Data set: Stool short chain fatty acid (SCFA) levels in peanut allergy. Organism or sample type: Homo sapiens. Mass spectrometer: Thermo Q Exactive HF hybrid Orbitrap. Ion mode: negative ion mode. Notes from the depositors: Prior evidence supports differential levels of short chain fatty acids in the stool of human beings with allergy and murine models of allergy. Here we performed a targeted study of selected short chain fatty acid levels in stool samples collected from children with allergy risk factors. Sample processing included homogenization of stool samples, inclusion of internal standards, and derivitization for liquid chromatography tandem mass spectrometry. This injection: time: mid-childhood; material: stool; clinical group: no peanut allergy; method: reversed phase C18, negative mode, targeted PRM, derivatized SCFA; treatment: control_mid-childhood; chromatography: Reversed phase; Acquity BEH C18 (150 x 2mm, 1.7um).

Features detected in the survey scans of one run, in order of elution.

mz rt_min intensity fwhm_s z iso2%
327.8592 4.78 4.7e3 24 - -
173.1175 4.78 4.5e3 4 - -
195.9064 4.78 4.4e3 8 - -
171.1018 4.78 3.9e3 5 - -
287.9160 4.79 5.4e3 7 - -
194.9880 4.79 4.6e3 5 - -
211.0970 4.79 4.5e3 3 - -
295.9052 4.79 4.4e3 12 - -
168.8353 4.79 3.9e3 1 - -
159.8858 4.80 4.9e3 2 - -
240.8705 4.80 4.9e3 2 - -
233.1220 4.80 4.5e3 2 - -
231.8709 4.80 5.6e3 9 - -
235.8631 4.80 1.1e4 3 - -
201.9055 4.80 6.3e3 22 - -
311.8334 4.80 5.4e3 3 - -
297.9750 4.80 5.4e3 2 - -
357.8572 4.80 5.2e3 9 - -
369.9218 4.80 4.2e3 3 - -
184.0244 4.80 3.9e3 2 - -
222.9058 4.81 7.3e3 63 - -
303.9319 4.81 5.5e3 5 - -
230.9133 4.81 3.9e3 2 - -
393.8494 4.81 6.3e3 27 - -
266.0894 4.82 9.7e3 3 - -
190.9039 4.82 7.0e3 19 - -
390.8744 4.82 6.2e3 8 - -
464.8784 4.82 5.7e3 13 - -
329.9371 4.82 4.6e3 12 - -
227.9124 4.82 4.2e3 4 - -
216.9281 4.82 4.2e3 4 - -
156.9866 4.82 3.8e3 5 - -
196.9462 4.82 1.6e4 18 - -
240.9026 4.82 6.7e3 30 - -
219.8621 4.82 6.3e3 12 - -
324.9426 4.82 5.8e3 2 - -
274.9602 4.82 5.3e3 4 - -
218.9338 4.82 4.1e3 2 - -
174.9142 4.83 7.5e3 45 - -
353.8556 4.83 6.5e3 6 - -
